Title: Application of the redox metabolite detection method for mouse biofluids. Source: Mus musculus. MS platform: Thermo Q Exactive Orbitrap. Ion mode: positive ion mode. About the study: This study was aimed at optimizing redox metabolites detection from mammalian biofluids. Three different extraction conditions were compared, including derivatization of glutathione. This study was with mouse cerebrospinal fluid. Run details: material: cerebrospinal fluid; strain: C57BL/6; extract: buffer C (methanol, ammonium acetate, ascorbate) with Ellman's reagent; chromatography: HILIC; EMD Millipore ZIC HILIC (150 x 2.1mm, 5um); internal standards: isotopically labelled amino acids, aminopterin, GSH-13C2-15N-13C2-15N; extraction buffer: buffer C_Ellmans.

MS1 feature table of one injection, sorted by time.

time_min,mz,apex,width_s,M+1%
13.33,123.080,2.8e4,24,-
13.33,223.063,2.8e4,37,-
13.33,362.211,2.2e4,18,-
13.33,322.909,2.1e4,11,-
13.33,247.166,1.8e4,9,-
13.36,214.032,6.5e4,131,-
13.36,189.135,4.6e4,20,-
13.36,141.139,2.8e4,48,-
13.36,183.149,2.8e4,18,-
13.36,417.238,2.5e4,9,-
13.36,124.112,2.2e4,13,-
13.36,143.154,1.8e4,11,-
13.40,144.102,3.7e4,35,-
13.40,758.219,3.2e4,57,-
13.40,139.075,2.5e4,24,-
13.40,280.105,2.5e4,24,-
13.40,236.112,2.1e4,11,-
13.40,142.086,1.8e4,9,-
13.40,344.227,1.7e4,9,-
13.44,189.149,3.1e4,28,-
13.44,308.885,2.8e4,44,-
13.44,100.039,2.5e4,26,-
13.44,457.157,2.4e4,35,-
13.44,274.994,2.3e4,20,-
13.44,197.154,2.3e4,13,-
13.44,445.119,2.3e4,13,-
13.44,158.173,2.3e4,13,-
13.44,180.044,2.1e4,20,-
13.44,169.086,1.7e4,9,-
13.47,233.967,2.3e4,11,-
13.47,203.143,2.1e4,22,-
13.47,685.202,2.1e4,18,-
13.47,202.069,2.1e4,24,-
13.47,309.227,1.8e4,20,-
13.51,316.188,4.8e4,67,-
13.51,158.118,2.7e4,55,-
13.51,614.482,2.6e4,9,-
13.51,322.910,2.4e4,9,-
13.51,512.415,2.3e4,11,-
13.51,139.087,2.3e4,18,-
13.51,188.129,2.2e4,20,-
13.51,181.122,2.2e4,26,-
13.51,464.143,2.2e4,22,-
13.51,143.118,2.2e4,15,-
13.51,183.138,2.1e4,18,-
13.51,311.944,1.7e4,13,-
13.51,278.268,1.7e4,11,-
13.55,180.110,2.6e4,9,-
13.55,170.165,2.1e4,18,-
13.55,141.066,2.1e4,18,-
13.55,220.182,1.7e4,24,-
13.58,166.064,2.4e4,68,-
13.62,167.081,3.2e4,75,-
13.62,253.179,2.8e4,22,-
13.62,375.937,2.8e4,42,-
13.62,260.912,2.6e4,11,-
13.62,180.102,1.9e4,18,-
13.62,140.126,1.9e4,13,-
13.66,580.322,3.8e4,11,-
13.66,203.956,3.8e4,56,-
13.66,274.910,3.0e4,18,-
13.66,408.272,2.7e4,39,-
13.66,140.959,2.5e4,11,-
13.66,178.035,2.4e4,11,-
13.66,251.046,2.3e4,33,-
13.66,127.112,1.9e4,15,-
13.66,280.983,1.8e4,15,-
13.69,250.051,2.5e4,15,-
13.69,101.071,2.4e4,28,-
13.69,493.408,2.0e4,9,-
13.69,237.169,2.0e4,11,-
13.69,143.048,1.9e4,9,-
13.69,126.091,1.9e4,11,-
13.73,120.972,5.6e4,264,-
13.73,394.352,3.3e4,31,-
13.73,332.005,3.0e4,9,-
13.73,127.087,2.5e4,26,-
13.73,233.967,2.4e4,15,-
13.73,166.046,2.2e4,26,-
13.73,445.119,2.2e4,13,-
13.73,155.982,2.1e4,11,-
13.73,240.096,2.1e4,24,-
13.73,126.103,1.7e4,13,-
13.80,74.094,2.9e4,15,-
13.80,124.112,2.2e4,26,-
13.80,180.110,2.0e4,9,-
13.84,196.105,2.9e4,51,-
13.84,242.914,2.0e4,13,-
13.87,366.066,4.3e4,21,-
13.87,460.269,3.1e4,18,-
13.87,194.154,3.0e4,35,-
13.87,179.064,2.5e4,13,-
13.87,142.086,2.5e4,13,-
13.87,197.154,2.2e4,13,-
13.87,280.104,1.9e4,22,-
13.91,139.018,1.1e5,15,-
13.91,111.117,3.2e4,9,-
13.91,236.113,2.7e4,121,-
13.91,521.380,2.7e4,22,-
13.91,425.287,2.2e4,38,-
13.91,180.159,1.9e4,9,-
13.95,371.021,2.8e4,13,-
13.98,220.133,3.1e4,60,-
13.98,261.946,1.8e4,12,-
14.02,252.159,3.9e4,164,-
14.02,154.086,3.2e4,343,-
14.02,189.148,3.0e4,52,-
14.02,312.167,2.7e4,102,-
14.02,218.895,2.5e4,20,-
14.02,457.157,2.5e4,22,-
14.02,140.959,2.2e4,26,-
14.05,418.961,4.0e4,18,-
14.05,440.943,2.7e4,12,-
14.05,336.310,2.7e4,43,-
14.05,188.129,2.2e4,7,-
14.05,180.044,2.1e4,23,-
14.05,558.249,2.0e4,9,-
14.05,249.108,2.0e4,11,-
14.05,405.299,1.9e4,9,-
14.05,221.003,1.9e4,22,-
14.07,121.040,5.2e4,260,-
14.07,209.075,3.1e4,23,-
14.07,177.109,2.4e4,15,-
14.07,267.112,2.1e4,17,-
14.07,193.159,1.9e4,14,-
14.07,129.066,1.9e4,15,-
14.10,191.077,9.2e4,25,-
14.10,169.095,7.2e4,17,-
14.10,129.102,5.3e4,21,-
14.10,355.154,3.1e4,55,-
14.10,242.914,2.4e4,16,-
14.10,121.076,2.1e4,21,-
14.10,147.076,2.1e4,28,-
14.10,250.051,2.1e4,21,-
14.10,143.048,2.1e4,31,-
14.10,213.185,1.8e4,18,-
14.12,488.300,3.4e4,102,-
14.12,408.272,3.2e4,25,-
14.12,327.252,2.8e4,53,-
14.12,327.077,2.8e4,115,-
14.12,759.220,2.1e4,15,-
14.12,577.412,2.0e4,8,-
14.12,173.201,2.0e4,12,-
14.12,344.227,1.9e4,11,-
14.12,101.071,1.7e4,10,-
14.15,237.169,2.5e4,89,-
14.15,225.052,2.4e4,9,-
14.15,249.067,2.1e4,15,-
14.15,256.983,2.0e4,17,-
14.15,297.041,1.8e4,11,-
14.15,215.164,1.7e4,14,-
14.17,231.069,3.6e4,25,-
14.17,184.133,2.0e4,26,-
14.17,279.180,1.7e4,21,-
14.20,74.094,5.2e4,23,-
14.20,84.081,4.2e4,21,-
14.20,154.123,3.8e4,19,-
14.20,156.077,3.4e4,31,-
14.20,166.097,3.3e4,301,-
14.20,358.200,3.0e4,16,-
14.20,280.162,2.3e4,18,-
14.20,202.069,2.3e4,30,-
14.20,200.128,2.0e4,12,-
14.20,116.002,2.0e4,12,-
14.20,104.107,1.9e4,15,-
14.22,168.123,3.6e4,57,-
14.22,278.268,2.2e4,93,-
14.22,223.096,2.0e4,19,-
14.22,172.141,1.9e4,12,-
14.25,199.091,3.5e4,22,-
14.25,183.138,2.4e4,44,-
14.25,226.086,2.1e4,17,-
14.25,452.880,2.0e4,17,-
14.25,180.102,1.9e4,23,-
14.27,190.050,2.6e4,47,-
14.27,137.096,1.8e4,42,-
14.30,125.038,5.0e4,167,-
14.30,291.253,2.2e4,23,-
14.30,121.101,2.1e4,40,-
14.30,314.146,1.8e4,14,-
14.32,535.264,4.9e4,12,-
14.32,424.363,4.0e4,14,-
14.32,415.211,3.7e4,62,-
14.32,124.041,3.6e4,75,-
14.32,472.339,3.4e4,57,-
14.32,521.381,3.0e4,26,-
14.32,278.247,2.3e4,37,-
14.32,285.200,2.1e4,17,-
14.32,155.082,2.0e4,24,-
14.32,84.044,2.0e4,20,-
14.32,126.091,1.9e4,23,-
14.32,241.191,1.8e4,18,-
14.35,380.336,3.0e4,117,-
14.35,239.128,2.7e4,30,-
14.35,439.220,2.1e4,38,-
14.35,154.050,1.9e4,15,-
14.35,520.436,1.9e4,20,-
14.35,140.971,1.8e4,17,-
14.35,116.016,1.8e4,14,-
14.37,139.018,1.0e5,33,-
14.37,155.982,2.1e4,51,-
14.40,154.948,2.5e4,14,-
14.42,182.024,1.9e4,12,-
14.42,322.909,1.7e4,36,-
14.45,435.300,4.1e4,95,-
14.45,244.190,3.8e4,59,-
14.45,437.345,3.7e4,101,-
14.45,274.910,2.9e4,139,-
14.45,140.107,2.7e4,20,-
14.45,203.143,2.6e4,134,-
14.45,759.219,2.5e4,35,-
14.45,221.017,2.1e4,32,-
14.45,158.081,1.8e4,12,-
14.47,185.092,2.8e4,61,-
14.47,240.096,2.5e4,59,-
14.47,242.914,2.5e4,9,-
14.47,493.408,2.2e4,6,-
14.47,261.946,2.0e4,12,-
14.47,262.143,1.8e4,14,-
14.47,157.097,1.8e4,11,-
14.47,138.103,1.8e4,9,-
14.47,131.118,1.8e4,17,-
14.47,588.446,1.8e4,8,-
14.47,112.039,1.7e4,17,-
14.50,186.185,2.9e4,286,-
14.50,159.157,2.2e4,29,-
14.50,217.107,2.2e4,29,-
14.50,292.908,2.0e4,36,-
14.50,159.100,1.9e4,29,-
14.50,308.279,1.9e4,46,-
14.52,137.071,4.2e4,53,-
14.52,169.086,3.5e4,66,-
14.52,444.331,3.1e4,127,-
14.52,118.068,2.4e4,158,-
14.52,116.002,2.2e4,17,-
14.52,88.112,2.0e4,15,-
14.52,124.076,1.9e4,12,-
14.55,236.897,3.3e4,145,-
14.55,208.133,2.3e4,17,-
14.55,294.206,2.0e4,35,-
14.55,181.170,2.0e4,29,-
14.55,352.921,1.9e4,18,-
14.55,297.057,1.8e4,12,-
14.57,188.129,2.5e4,180,-
14.57,309.227,2.2e4,107,-
14.57,157.086,2.0e4,40,-
14.57,266.914,1.7e4,15,-
14.60,154.134,2.2e4,44,-
14.62,556.440,2.7e4,68,-
14.65,327.252,3.3e4,48,-
14.65,84.044,2.1e4,18,-
14.65,164.107,2.0e4,18,-
14.67,101.071,2.8e4,42,-
14.67,305.268,2.7e4,110,-
14.67,165.138,2.4e4,15,-
14.67,497.951,2.2e4,14,-
14.67,169.170,2.2e4,20,-
14.67,539.163,2.0e4,15,-
14.67,120.089,1.9e4,14,-
14.67,150.091,1.8e4,23,-
14.70,176.116,7.9e4,29,-
14.70,184.130,7.4e4,24,-
14.70,74.094,5.0e4,12,-
14.70,130.097,4.7e4,24,-
14.70,526.431,3.5e4,156,-
14.70,173.201,2.9e4,45,-
14.70,181.122,2.6e4,56,-
14.70,570.456,2.5e4,94,-
14.70,187.132,2.4e4,71,-
14.70,312.228,2.3e4,18,-
14.70,405.299,2.2e4,23,-
14.70,166.086,1.7e4,29,-
14.70,144.175,1.7e4,12,-
14.72,170.117,3.1e4,256,-
14.72,239.128,2.3e4,72,-
14.72,118.050,2.2e4,15,-
14.72,297.057,2.1e4,15,-
14.72,289.273,1.9e4,9,-
14.75,158.092,5.5e4,26,-
14.75,207.109,4.8e4,21,-
14.75,185.118,4.7e4,36,-
14.75,197.101,4.4e4,24,-
14.75,116.071,3.3e4,51,-
14.75,513.929,3.1e4,12,-
14.75,251.046,2.5e4,211,-
14.75,256.983,2.2e4,9,-
14.75,200.201,2.1e4,26,-
14.75,478.919,2.1e4,17,-
14.75,152.071,2.0e4,12,-
14.75,533.387,1.8e4,15,-
14.75,131.118,1.7e4,11,-
14.77,153.127,2.5e4,18,-
14.80,456.938,8.4e4,24,-
14.80,98.096,3.1e4,101,-
14.80,175.127,2.8e4,9,-
14.80,226.097,2.7e4,199,-
14.80,300.201,2.1e4,26,-
14.80,400.253,2.0e4,11,-
14.80,126.102,1.9e4,21,-
14.80,254.175,1.9e4,20,-
14.80,137.025,1.8e4,11,-
14.82,167.103,3.6e4,26,-
14.82,220.133,3.3e4,146,-
14.82,362.210,3.3e4,78,-
14.82,394.352,3.2e4,66,-
14.82,215.164,2.9e4,51,-
14.82,431.003,2.8e4,21,-
14.82,336.310,2.7e4,60,-
14.82,136.112,1.8e4,39,-
14.82,400.305,1.8e4,14,-
14.85,122.084,2.9e4,23,-
14.85,234.149,2.7e4,188,-
14.85,230.140,2.7e4,125,-
14.85,408.368,2.0e4,9,-
14.85,314.146,2.0e4,50,-
14.85,200.128,2.0e4,20,-
14.87,362.897,2.1e4,15,-
14.87,116.002,2.0e4,14,-
14.87,346.981,1.9e4,11,-
14.87,195.138,1.8e4,23,-
14.90,98.984,4.2e4,54,-
14.90,421.321,3.2e4,222,-
14.90,277.179,2.9e4,296,-
14.90,422.337,1.8e4,18,-
14.92,580.322,5.7e4,259,-
14.92,170.165,3.9e4,69,-
14.92,512.415,2.9e4,144,-
14.92,109.101,2.8e4,267,-
14.92,103.131,2.7e4,44,-
14.92,118.123,2.5e4,68,-
14.92,621.439,2.1e4,14,-
14.92,251.070,2.1e4,14,-
14.92,156.077,2.0e4,24,-
14.95,273.253,2.7e4,32,-
14.95,332.999,2.6e4,343,-
14.95,70.065,2.3e4,33,-
14.95,159.157,2.2e4,30,-
14.95,284.149,2.0e4,26,-
14.95,227.200,1.8e4,21,-
14.98,127.123,2.0e4,11,-
14.98,137.096,1.9e4,14,-
14.98,405.299,1.7e4,15,-
15.00,139.018,9.6e4,14,-
15.00,117.139,4.6e4,339,-
15.00,158.118,3.7e4,80,-
15.00,206.067,2.7e4,60,-
15.00,79.021,2.6e4,66,-
15.00,196.967,1.9e4,9,-
15.03,372.065,4.4e4,38,-
15.03,322.294,3.7e4,63,-
15.03,364.136,3.2e4,78,-
15.03,417.039,2.9e4,63,-
15.03,460.269,2.9e4,141,-
15.03,708.487,2.8e4,64,-
15.03,180.102,2.6e4,44,-
15.03,127.050,2.2e4,41,-
15.03,190.050,2.2e4,11,-
15.03,240.180,1.8e4,17,-
15.03,326.279,1.8e4,14,-
15.03,439.219,1.7e4,9,-
15.05,240.096,2.5e4,26,-
15.05,417.238,2.4e4,118,-
15.05,493.407,2.4e4,44,-
15.05,129.139,2.1e4,20,-
15.05,187.144,1.8e4,12,-
15.05,133.101,1.7e4,12,-
15.08,126.066,2.8e4,125,-
15.08,217.107,2.6e4,41,-
15.08,803.952,2.4e4,23,-
15.08,74.079,2.3e4,63,-
15.08,223.096,2.1e4,36,-
15.08,152.071,2.0e4,18,-
15.08,326.146,1.8e4,11,-
15.08,121.101,1.8e4,26,-
15.10,220.182,3.1e4,143,-
15.10,189.148,2.4e4,35,-
15.10,102.013,2.1e4,24,-
15.10,247.226,1.8e4,38,-
15.10,308.279,1.7e4,17,-
15.13,166.064,3.0e4,107,-
15.13,280.162,2.8e4,47,-
15.13,131.086,2.6e4,118,-
15.13,800.995,2.3e4,29,-
15.13,550.217,2.1e4,20,-
15.13,290.268,1.8e4,27,-
15.15,139.018,1.0e5,12,-
15.15,200.164,5.1e4,369,-
15.15,472.339,2.4e4,51,-
15.15,84.044,2.2e4,11,-
15.15,159.100,2.0e4,9,-
15.15,163.112,2.0e4,12,-
15.18,280.104,3.5e4,106,-
15.18,107.070,3.4e4,196,-
15.18,211.169,3.1e4,278,-
15.18,117.102,2.9e4,207,-
15.18,312.227,2.3e4,20,-
15.18,294.206,2.1e4,44,-
15.18,306.300,2.0e4,12,-
15.18,87.044,1.8e4,12,-
15.20,96.957,6.2e4,246,-
